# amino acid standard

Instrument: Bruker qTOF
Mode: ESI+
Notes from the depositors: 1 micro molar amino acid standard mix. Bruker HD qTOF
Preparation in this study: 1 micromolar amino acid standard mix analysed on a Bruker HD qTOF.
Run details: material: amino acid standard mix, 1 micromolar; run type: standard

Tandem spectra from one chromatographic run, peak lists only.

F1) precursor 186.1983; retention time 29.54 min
105.0720 <27> 107.0871 <59> 109.0668 <11>
109.1030 <47> 111.0824 <18> 115.1251 <16>
123.1189 <39> 133.1034 <100> 141.0161 <56>
141.1408 <44> 151.1143 <39> 155.1566 <13>
172.9808 <17> 186.1980 <23>

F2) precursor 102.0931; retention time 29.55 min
101.0806 <11> 102.0928 <100> 102.1293 <44>

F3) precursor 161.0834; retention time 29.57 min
101.0613 <38> 111.0456 <33> 115.0565 <14>
115.0768 <50> 116.0744 <13> 117.0720 <18>
125.0979 <12> 129.0574 <85> 129.0934 <13>
130.0538 <13> 133.0672 <100> 143.0872 <14>
143.1081 <25> 144.0679 <75>

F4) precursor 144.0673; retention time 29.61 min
107.0872 <43> 109.0309 <26> 109.1026 <100>
111.0240 <13> 111.0563 <25> 113.0618 <19>
114.0936 <15> 116.0725 <38> 125.0654 <18>
125.0983 <88> 126.1007 <28> 127.0416 <29>
127.0774 <64> 127.1130 <31>

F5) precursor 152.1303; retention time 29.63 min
107.0877 <9> 109.0667 <11> 116.9882 <71>
119.0211 <14> 120.0219 <16> 120.9831 <29>
121.0190 <12> 134.9988 <100> 135.0459 <15>
135.1041 <25> 137.0318 <19> 138.0336 <19>
138.9936 <39> 139.0289 <20>

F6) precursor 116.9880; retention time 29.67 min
82.9558 <3> 98.0986 <2> 99.0451 <4>
99.0639 <2> 100.0503 <4> 100.0770 <32>
100.1141 <100> 100.9924 <2> 101.0604 <3>
115.0571 <35>

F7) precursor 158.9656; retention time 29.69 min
102.0928 <21> 107.0880 <19> 113.0974 <19>
114.0925 <24> 123.0833 <23> 125.0985 <54>
127.0778 <26> 131.0883 <34> 141.0934 <56>
142.0914 <22> 143.0743 <26> 143.1094 <100>
143.9658 <21> 145.9622 <22>

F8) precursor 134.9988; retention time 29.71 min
102.0938 <11> 105.0732 <16> 107.0514 <67>
107.0862 <26> 109.0127 <100> 116.0720 <23>
116.9867 <19> 117.0725 <25> 118.0674 <11>
119.0839 <10> 121.0906 <13> 121.9683 <9>
133.0311 <18> 135.0000 <30>

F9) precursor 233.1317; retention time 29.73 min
111.0457 <8> 111.1190 <100> 125.0986 <9>
127.1141 <16> 129.0566 <7> 129.1296 <54>
153.0935 <9> 155.0728 <13> 167.1091 <7>
173.0835 <30> 191.0256 <7> 199.1717 <15>
203.1302 <18> 217.1105 <29>

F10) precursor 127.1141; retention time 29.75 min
107.0880 <3> 109.0309 <9> 109.0760 <23>
109.1033 <100> 110.1058 <6> 127.1150 <11>

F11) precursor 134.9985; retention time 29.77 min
102.0927 <11> 105.0717 <12> 106.0727 <14>
107.0518 <56> 107.0866 <37> 109.0123 <100>
116.0739 <38> 116.9871 <25> 117.0741 <25>
119.0858 <9> 120.9828 <9> 121.0915 <12>
133.0302 <16> 134.9993 <38>

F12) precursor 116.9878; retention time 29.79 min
99.0463 <2> 100.0784 <38> 100.1138 <100>
101.0019 <2> 115.0571 <20>

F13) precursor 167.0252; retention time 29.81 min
98.9770 <2> 105.0356 <3> 111.0225 <100>
116.9879 <18> 120.0826 <3> 120.9830 <5>
134.9988 <22> 138.9937 <8> 139.0292 <3>
139.0539 <8> 153.0098 <28> 167.0260 <3>

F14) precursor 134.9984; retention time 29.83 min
102.0925 <11> 105.0718 <11> 107.0515 <59>
107.0868 <26> 109.0126 <100> 115.0551 <10>
116.0722 <37> 116.9870 <22> 117.0730 <25>
118.0671 <11> 119.0868 <11> 120.0831 <10>
133.0300 <16> 134.9986 <25>

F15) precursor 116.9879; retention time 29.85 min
99.0463 <7> 100.0779 <26> 100.1135 <100>
101.0622 <5> 115.0563 <11>

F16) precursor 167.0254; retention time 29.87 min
105.0355 <4> 111.0226 <100> 116.9879 <8>
120.0827 <4> 120.9829 <3> 134.9989 <12>
138.9937 <5> 139.0542 <9> 153.0096 <15>

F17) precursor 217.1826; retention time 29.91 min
111.0464 <10> 111.1188 <100> 125.0981 <10>
129.0717 <21> 129.1296 <22> 138.9759 <15>
140.9904 <17> 151.0781 <10> 155.0728 <14>
169.0902 <11> 173.0840 <16> 183.1056 <17>
184.9814 <47> 202.9917 <55>

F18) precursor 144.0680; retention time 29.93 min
107.0875 <17> 109.0317 <12> 109.1038 <21>
111.0555 <10> 113.0251 <8> 113.0613 <11>
116.0725 <28> 121.9678 <7> 125.0622 <10>
125.0986 <41> 127.0415 <13> 127.0780 <29>
127.1145 <12> 144.0717 <100>

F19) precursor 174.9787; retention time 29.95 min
98.9614 <28> 111.0468 <39> 114.0941 <22>
115.0775 <58> 116.0728 <46> 128.9380 <14>
130.0995 <25> 139.1146 <17> 143.0725 <16>
143.9661 <20> 146.9473 <46> 158.0954 <15>
160.9631 <100> 164.9584 <44>

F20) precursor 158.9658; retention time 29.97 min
114.0933 <24> 125.0980 <43> 125.9549 <49>
127.0379 <22> 127.0776 <23> 127.9516 <47>
131.0876 <31> 141.0939 <54> 143.0735 <36>
143.1098 <75> 143.9657 <99> 144.9505 <52>
145.9628 <100> 158.9656 <61>

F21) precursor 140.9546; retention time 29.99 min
122.0447 <21> 122.1064 <5> 123.0571 <100>
123.1192 <8> 124.0615 <3> 124.0880 <4>
125.0382 <4>

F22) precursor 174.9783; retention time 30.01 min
98.9614 <14> 111.0459 <52> 114.0936 <30>
115.0776 <79> 116.0727 <100> 130.0994 <59>
139.1151 <22> 143.0738 <25> 143.1073 <21>
144.0677 <23> 146.9463 <32> 158.0947 <32>
160.9628 <74> 164.9573 <30>

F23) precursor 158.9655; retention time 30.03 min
102.0938 <25> 113.0974 <23> 114.0933 <32>
123.0823 <28> 125.0981 <54> 127.0389 <25>
127.0774 <43> 131.0875 <45> 141.0922 <60>
143.0750 <28> 143.1088 <100> 143.9655 <31>
145.9635 <35> 158.9648 <31>

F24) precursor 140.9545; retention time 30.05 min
122.0443 <14> 123.0574 <100> 123.1186 <5>
124.0602 <3> 124.0875 <3> 125.0371 <2>

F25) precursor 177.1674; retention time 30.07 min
107.0871 <23> 111.0462 <17> 115.0771 <23>
121.1032 <66> 129.0567 <67> 143.0724 <17>
149.0243 <64> 159.0827 <18> 161.0848 <20>
162.9619 <18> 163.0479 <100> 164.0493 <14>
167.0259 <44> 177.1671 <67>

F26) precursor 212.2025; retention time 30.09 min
107.0879 <26> 121.1032 <81> 133.0880 <55>
135.1190 <28> 149.0157 <25> 149.0623 <27>
153.0094 <36> 166.9889 <40> 167.0249 <55>
177.1672 <100> 179.0263 <33> 181.0056 <23>
195.0200 <60> 195.1252 <79>

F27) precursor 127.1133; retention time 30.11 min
107.0885 <2> 109.0305 <12> 109.0776 <30>
109.1033 <100> 110.0803 <2> 110.1059 <6>
112.0287 <2> 127.1146 <8>

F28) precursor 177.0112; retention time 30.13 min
107.0878 <16> 111.0452 <14> 115.0773 <14>
121.1035 <40> 129.0566 <24> 131.0866 <13>
143.0737 <11> 149.0244 <66> 158.9660 <12>
159.0839 <18> 161.0855 <14> 162.9626 <14>
163.0479 <100> 167.0261 <42>

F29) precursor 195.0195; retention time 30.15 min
107.0874 <13> 121.1033 <33> 131.0039 <16>
137.1348 <14> 149.0147 <48> 163.0422 <17>
163.0780 <15> 166.9884 <12> 167.0259 <100>
167.9765 <20> 177.0112 <16> 177.1673 <99>
181.0120 <17> 195.0201 <41>

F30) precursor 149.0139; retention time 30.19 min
103.0549 <24> 105.0357 <44> 105.0735 <21>
113.0625 <19> 114.0940 <15> 115.0406 <19>
115.0761 <14> 116.0720 <55> 116.9876 <17>
121.1031 <25> 131.0516 <100> 132.0814 <20>
132.1039 <66> 134.9976 <32>

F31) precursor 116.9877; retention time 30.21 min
98.0827 <3> 99.0435 <5> 100.0769 <36>
100.1146 <100> 100.9925 <2> 115.0581 <19>

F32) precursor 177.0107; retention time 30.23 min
111.0478 <17> 115.0774 <23> 121.1032 <29>
129.0567 <14> 131.0039 <12> 131.0879 <12>
143.0720 <19> 145.0368 <12> 149.0242 <63>
159.0816 <21> 161.0831 <14> 162.9615 <18>
163.0477 <100> 167.0265 <64>

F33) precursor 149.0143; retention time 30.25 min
103.0556 <21> 105.0354 <34> 107.0756 <14>
115.0418 <21> 115.0775 <16> 116.0718 <31>
116.9878 <17> 121.1031 <21> 130.0541 <17>
131.0523 <62> 131.0891 <18> 132.1040 <100>
134.9982 <32> 138.9936 <17>

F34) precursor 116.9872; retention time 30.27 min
98.0657 <3> 98.9839 <3> 99.0456 <9>
100.0783 <38> 100.1141 <100> 100.9914 <4>
101.0634 <6> 101.0876 <3> 115.0575 <24>

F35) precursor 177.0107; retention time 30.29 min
107.0872 <37> 109.1036 <14> 111.0462 <12>
115.0780 <13> 121.1034 <99> 129.0573 <20>
131.0877 <12> 135.1191 <18> 149.0249 <69>
159.0817 <18> 161.0850 <13> 162.9620 <17>
163.0484 <100> 167.0259 <42>

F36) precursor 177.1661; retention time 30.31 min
107.0874 <37> 111.0461 <19> 115.0770 <20>
121.1033 <89> 129.0568 <31> 135.1186 <19>
143.0729 <17> 149.0248 <73> 159.0833 <16>
161.0845 <19> 162.9615 <16> 163.0481 <96>
167.0276 <34> 177.1679 <100>

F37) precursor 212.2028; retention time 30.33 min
107.0874 <27> 109.1030 <19> 113.0985 <9>
121.1033 <86> 133.0881 <20> 135.1191 <22>
137.1348 <21> 149.0622 <10> 167.0253 <14>
177.1673 <100> 178.1706 <10> 179.0257 <9>
195.0194 <16> 195.1257 <27>

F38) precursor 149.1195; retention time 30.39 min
103.0560 <21> 105.0359 <49> 105.0720 <16>
107.0759 <11> 115.0410 <17> 116.0722 <28>
121.0672 <11> 121.1032 <18> 131.0516 <100>
131.0854 <15> 132.0551 <12> 132.0837 <13>
132.1047 <57> 135.0009 <11>

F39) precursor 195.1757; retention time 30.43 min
107.0874 <13> 121.1034 <34> 131.0037 <9>
135.1192 <8> 137.1350 <13> 149.0149 <30>
163.0422 <12> 163.0778 <11> 167.0260 <60>
167.9773 <15> 177.0108 <10> 177.1671 <100>
178.1702 <10> 181.0116 <12>

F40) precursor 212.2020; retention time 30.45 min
107.0875 <27> 109.1034 <21> 121.1034 <94>
133.0883 <63> 135.1192 <26> 137.1344 <23>
149.0621 <25> 153.0090 <22> 166.9900 <27>
167.0257 <45> 177.1672 <100> 179.0271 <31>
195.0202 <49> 195.1254 <71>

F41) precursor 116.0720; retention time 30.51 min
99.0468 <2> 100.0757 <1> 114.0585 <1>
116.0726 <100>

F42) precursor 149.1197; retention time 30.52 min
103.0567 <25> 105.0355 <43> 105.0717 <26>
107.0756 <17> 115.0420 <19> 116.0721 <30>
116.9878 <25> 117.0566 <15> 121.1031 <34>
131.0515 <100> 131.0874 <17> 132.1039 <91>
133.0674 <18> 134.9985 <28>

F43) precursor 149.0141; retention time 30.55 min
103.0559 <21> 105.0347 <28> 105.0710 <18>
115.0429 <17> 116.0727 <29> 116.9865 <29>
121.1039 <19> 130.0526 <22> 131.0514 <100>
131.0875 <16> 132.0813 <17> 132.1039 <76>
134.9993 <35> 138.9977 <15>

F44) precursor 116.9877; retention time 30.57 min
98.0700 <2> 99.0473 <8> 100.0767 <25>
100.1134 <100> 100.9939 <3> 101.0604 <6>
114.0903 <2> 115.0568 <21>

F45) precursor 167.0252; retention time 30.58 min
102.9720 <5> 105.0356 <6> 111.0226 <53>
116.9879 <61> 120.0827 <16> 120.9829 <21>
121.0193 <7> 121.0859 <5> 134.9989 <82>
138.9937 <32> 139.0293 <11> 139.0526 <5>
153.0098 <100> 167.0259 <6>

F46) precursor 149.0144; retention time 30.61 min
103.0557 <24> 105.0351 <29> 105.0722 <17>
115.0431 <18> 116.0735 <33> 116.9877 <36>
121.1034 <22> 130.0520 <17> 131.0523 <100>
131.0898 <18> 132.0829 <18> 132.1042 <83>
134.9994 <51> 138.9933 <23>

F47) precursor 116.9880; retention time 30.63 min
99.0446 <6> 99.0897 <2> 100.0772 <28>
100.1131 <100> 100.9920 <3> 101.0608 <5>
115.0556 <14>

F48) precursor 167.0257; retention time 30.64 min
105.0358 <8> 111.0226 <47> 116.9880 <62>
120.0828 <15> 120.9828 <23> 121.0193 <7>
121.0865 <4> 134.9989 <84> 135.0458 <5>
138.9937 <31> 139.0292 <12> 139.0526 <5>
153.0099 <100> 167.0244 <7>

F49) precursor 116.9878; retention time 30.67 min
98.9926 <3> 99.0471 <6> 100.0773 <26>
100.1145 <100> 101.0617 <6> 115.0573 <13>

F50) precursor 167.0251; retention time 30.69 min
103.0079 <4> 105.0353 <8> 111.0225 <50>
116.9880 <58> 120.0828 <18> 120.9829 <20>
121.0185 <8> 121.0868 <5> 134.9987 <77>
135.0466 <4> 138.9939 <29> 139.0297 <14>
153.0099 <100> 167.0253 <6>

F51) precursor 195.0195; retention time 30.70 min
131.0041 <14> 149.0146 <52> 162.9630 <9>
163.0427 <12> 163.0780 <11> 166.9897 <12>
167.0259 <100> 167.9781 <16> 177.0106 <17>
177.1673 <19> 180.9739 <7> 181.0115 <17>
185.0368 <10> 195.0200 <48>

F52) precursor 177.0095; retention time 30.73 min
100.9605 <7> 111.0459 <8> 115.0771 <9>
129.0566 <9> 131.0033 <11> 131.0883 <7>
143.0734 <8> 145.0373 <10> 149.0220 <41>
159.0815 <13> 162.9610 <15> 163.0480 <100>
164.0491 <8> 167.0260 <55>

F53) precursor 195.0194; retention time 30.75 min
121.1032 <7> 131.0038 <15> 149.0147 <51>
162.9626 <9> 163.0425 <13> 163.0778 <13>
166.9886 <13> 167.0257 <100> 167.9773 <18>
177.0112 <17> 177.1669 <19> 181.0112 <18>
185.0361 <9> 195.0200 <46>

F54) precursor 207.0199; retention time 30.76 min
131.0039 <23> 149.0148 <62> 158.9661 <44>
160.9631 <25> 162.9620 <21> 165.0103 <26>
167.0260 <100> 176.9773 <25> 177.0098 <22>
179.0268 <38> 183.0209 <50> 193.0043 <15>
195.0200 <46> 197.0359 <15>

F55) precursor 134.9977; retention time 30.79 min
102.0932 <10> 103.0417 <13> 106.0746 <10>
107.0510 <56> 107.0871 <31> 109.0120 <100>
116.0722 <32> 116.9881 <21> 117.0760 <14>
118.0845 <11> 120.9830 <11> 121.9690 <9>
133.0323 <15> 134.9995 <25>

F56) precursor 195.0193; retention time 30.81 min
121.1032 <11> 131.0041 <15> 149.0149 <49>
161.0992 <16> 162.9616 <11> 163.0429 <20>
163.0781 <20> 167.0259 <100> 167.9766 <21>
177.0105 <18> 177.1668 <31> 179.1102 <9>
181.0126 <17> 195.0201 <46>

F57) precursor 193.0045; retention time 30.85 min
119.0514 <18> 133.0345 <11> 143.0721 <13>
151.0307 <26> 151.0459 <29> 160.9626 <39>
161.0324 <66> 161.0891 <11> 164.9877 <15>
165.0297 <33> 169.0410 <11> 178.9754 <28>
179.0266 <100> 183.0206 <39>

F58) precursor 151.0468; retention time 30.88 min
101.0098 <40> 105.0720 <14> 107.0863 <18>
109.0669 <32> 119.0209 <70> 120.0216 <10>
123.0826 <15> 132.1043 <12> 133.0354 <10>
133.1034 <18> 135.1042 <20> 137.0318 <100>
138.0333 <13> 151.0473 <24>

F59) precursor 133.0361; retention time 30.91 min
102.0932 <4> 103.0564 <5> 105.0720 <20>
106.0734 <2> 114.0937 <30> 115.0556 <12>
115.0779 <24> 116.0731 <100> 117.0740 <5>
119.0195 <2>

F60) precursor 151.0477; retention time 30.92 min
101.0097 <32> 105.0721 <18> 107.0874 <26>
109.0666 <43> 119.0211 <67> 120.0224 <11>
123.0819 <14> 132.1044 <13> 133.1034 <22>
135.0468 <18> 135.1033 <38> 137.0318 <100>
138.0321 <14> 151.0484 <22>

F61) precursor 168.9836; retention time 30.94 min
105.0718 <43> 107.0873 <100> 109.0666 <17>
109.1031 <41> 111.0820 <30> 123.0825 <14>
123.1186 <72> 125.0617 <10> 125.0986 <8>
126.9476 <9> 133.1035 <93> 137.0596 <6>
151.0774 <7> 151.1132 <47>

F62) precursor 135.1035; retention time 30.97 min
102.0933 <9> 103.0407 <12> 105.0721 <8>
107.0520 <55> 107.0873 <23> 109.0127 <100>
115.0583 <8> 116.0736 <21> 116.9874 <15>
117.0707 <14> 118.0661 <8> 119.0849 <8>
121.0903 <10> 133.0300 <9>

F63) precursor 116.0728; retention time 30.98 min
97.0645 <1> 98.0822 <1> 99.0450 <1>
100.0785 <1> 100.9951 <1> 116.0729 <100>

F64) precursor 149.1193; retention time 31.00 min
103.0575 <15> 105.0348 <38> 105.0717 <12>
107.0753 <13> 114.0935 <12> 115.0415 <14>
116.0720 <28> 121.1039 <17> 130.0886 <12>
131.0512 <100> 132.0559 <14> 132.0826 <14>
132.1039 <60> 134.9986 <26>

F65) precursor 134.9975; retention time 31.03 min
103.0412 <14> 106.0722 <9> 107.0511 <49>
107.0877 <32> 109.0127 <100> 116.0730 <22>
116.9869 <28> 117.0746 <20> 118.0671 <12>
119.0876 <9> 120.9835 <8> 121.0929 <9>
133.0324 <12> 134.9999 <31>

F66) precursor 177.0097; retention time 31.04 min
111.0465 <10> 115.0776 <12> 121.1042 <11>
129.0567 <12> 131.0036 <9> 131.0872 <10>
143.0725 <10> 145.0370 <9> 149.0238 <51>
159.0836 <11> 162.9606 <14> 163.0482 <100>
164.0493 <10> 167.0258 <52>

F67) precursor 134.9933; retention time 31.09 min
102.0927 <10> 103.0412 <12> 106.0739 <10>
107.0517 <53> 107.0890 <27> 108.0819 <14>
109.0128 <100> 116.0727 <28> 116.9892 <18>
117.0739 <20> 120.9816 <9> 121.0908 <9>
121.9673 <10> 133.0316 <18>

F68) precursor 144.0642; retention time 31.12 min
107.0871 <63> 109.0302 <35> 109.0655 <29>
109.1024 <80> 111.0552 <26> 113.0261 <17>
113.0606 <41> 116.0726 <57> 121.9671 <22>
125.0979 <100> 127.0411 <44> 127.0768 <78>
127.1126 <42> 128.0818 <23>

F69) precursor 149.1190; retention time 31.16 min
103.0564 <20> 105.0346 <47> 105.0709 <12>
115.0415 <18> 115.0765 <13> 116.0719 <25>
117.0708 <11> 121.1026 <17> 131.0521 <100>
131.0861 <12> 132.0561 <16> 132.0809 <11>
132.1041 <61> 133.0653 <12>

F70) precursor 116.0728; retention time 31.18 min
97.0867 <1> 99.0467 <1> 100.0771 <1>
116.0727 <100>

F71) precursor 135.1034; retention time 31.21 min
102.0924 <13> 103.0405 <14> 107.0517 <40>
107.0877 <24> 108.0826 <13> 109.0128 <100>
116.0740 <28> 117.0728 <14> 117.0923 <14>
118.0683 <10> 119.0862 <8> 120.0820 <11>
121.0907 <11> 133.0318 <12>

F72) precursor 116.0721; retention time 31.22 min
97.0656 <1> 97.0849 <1> 99.0476 <1>
100.0824 <1> 116.0726 <100>

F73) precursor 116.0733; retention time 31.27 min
98.0086 <1> 99.0489 <2> 116.0729 <100>

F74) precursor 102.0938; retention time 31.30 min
101.0801 <15> 102.0554 <1> 102.0930 <100>
102.1288 <43>

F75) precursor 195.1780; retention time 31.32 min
121.1033 <21> 131.0041 <15> 137.1353 <8>
149.0151 <51> 161.0987 <11> 163.0420 <15>
163.0782 <15> 166.9890 <12> 167.0260 <100>
167.9769 <26> 177.0108 <16> 177.1670 <59>
181.0116 <19> 185.0362 <10>

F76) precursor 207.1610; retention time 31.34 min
127.0781 <12> 142.9516 <12> 160.9630 <100>
161.9640 <16> 164.9577 <9> 165.0095 <15>
174.9799 <8> 178.9737 <61> 179.0352 <25>
179.9761 <10> 183.0208 <53> 189.1150 <12>
193.0042 <20> 193.0434 <8>

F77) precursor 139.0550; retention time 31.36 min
121.0417 <100> 121.1034 <7> 122.0453 <5>
139.0524 <18>

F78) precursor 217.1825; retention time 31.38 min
111.0463 <10> 111.1188 <100> 123.0829 <7>
125.0984 <10> 129.0719 <23> 129.1293 <22>
151.0782 <12> 155.0730 <14> 169.0884 <15>
170.9815 <7> 173.0841 <20> 183.1051 <21>
184.9813 <15> 202.9924 <17>

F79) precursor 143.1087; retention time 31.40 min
107.0880 <42> 109.0293 <9> 109.0677 <9>
109.1022 <9> 111.0552 <36> 111.0818 <13>
116.0723 <27> 124.0599 <16> 125.0398 <15>
125.0651 <27> 125.0986 <100> 126.0994 <12>
127.0769 <16> 143.1093 <46>

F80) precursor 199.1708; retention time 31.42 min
111.1189 <12> 116.9874 <28> 134.9985 <39>
138.9560 <13> 138.9933 <14> 150.9559 <13>
152.9722 <32> 153.0101 <53> 156.9666 <26>
166.9896 <22> 167.0273 <14> 170.9831 <100>
171.0182 <12> 184.9986 <13>

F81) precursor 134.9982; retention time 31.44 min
102.0919 <14> 103.0415 <13> 106.0721 <8>
107.0511 <63> 107.0871 <23> 109.0124 <100>
116.0737 <22> 116.9881 <27> 117.0729 <19>
117.0918 <9> 118.0685 <10> 121.0895 <10>
133.0301 <12> 135.0002 <26>

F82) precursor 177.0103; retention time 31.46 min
111.0457 <11> 115.0771 <14> 121.1023 <19>
129.0567 <14> 131.0038 <12> 131.0877 <10>
143.0731 <11> 149.0241 <65> 159.0825 <18>
161.0859 <10> 162.9615 <17> 163.0482 <100>
164.0493 <11> 167.0262 <61>

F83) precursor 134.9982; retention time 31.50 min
103.0402 <16> 105.0727 <10> 107.0514 <75>
107.0870 <31> 108.0824 <16> 109.0128 <100>
116.0732 <26> 116.9891 <19> 117.0746 <27>
118.0655 <11> 119.0864 <12> 121.0897 <11>
133.0322 <16> 134.9987 <20>

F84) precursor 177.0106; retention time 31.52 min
111.0462 <13> 115.0775 <15> 121.1028 <26>
129.0570 <14> 131.0035 <11> 131.0875 <11>
143.0734 <12> 149.0245 <69> 159.0822 <17>
161.0842 <10> 162.9618 <14> 163.0480 <100>
164.0486 <11> 167.0259 <50>

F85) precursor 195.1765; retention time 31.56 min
121.1034 <26> 131.0041 <16> 149.0148 <45>
161.0985 <17> 162.9625 <12> 163.0427 <19>
163.0776 <23> 167.0262 <100> 167.9767 <32>
177.0108 <16> 177.1672 <67> 179.1098 <10>
181.0125 <19> 185.0356 <10>

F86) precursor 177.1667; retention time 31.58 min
111.0462 <20> 115.0771 <29> 121.1032 <31>
129.0568 <27> 143.0724 <20> 149.0256 <81>
158.9654 <13> 159.0818 <21> 161.0846 <21>
162.9616 <20> 163.0480 <100> 164.0496 <13>
167.0253 <42> 177.1670 <34>

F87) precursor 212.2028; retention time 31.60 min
121.1032 <60> 133.0882 <78> 135.1190 <26>
149.0141 <28> 149.0627 <34> 153.0094 <24>
166.9888 <34> 167.0253 <53> 177.1276 <23>
177.1669 <75> 179.0263 <29> 181.0075 <22>
195.0200 <56> 195.1254 <100>

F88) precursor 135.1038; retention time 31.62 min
102.0933 <8> 103.0409 <11> 106.0685 <8>
107.0509 <48> 107.0873 <25> 108.0848 <12>
109.0127 <100> 116.0732 <29> 116.9877 <11>
117.0710 <11> 118.0657 <10> 119.0845 <9>
121.0926 <14> 133.0315 <8>

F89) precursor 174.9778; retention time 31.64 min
109.1034 <39> 111.0461 <69> 114.0937 <56>
115.0777 <89> 116.0728 <65> 121.1034 <37>
129.0574 <42> 139.1144 <40> 144.9497 <41>
149.0249 <94> 158.9662 <64> 162.9615 <43>
163.0480 <100> 167.0273 <39>

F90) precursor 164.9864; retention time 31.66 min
101.0098 <29> 119.0209 <59> 119.0867 <9>
120.0830 <100> 122.0984 <8> 133.0336 <12>
136.9555 <8> 137.0315 <74> 138.0330 <8>
147.0467 <9> 149.0610 <8> 149.1207 <8>
150.9724 <13> 151.0472 <22>

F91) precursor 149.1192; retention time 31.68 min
103.0561 <26> 105.0349 <40> 105.0726 <14>
107.0757 <11> 114.0930 <10> 115.0406 <16>
115.0781 <11> 116.0721 <27> 117.0593 <10>
121.1025 <15> 131.0516 <100> 132.1040 <52>
133.0649 <12> 134.9987 <11>
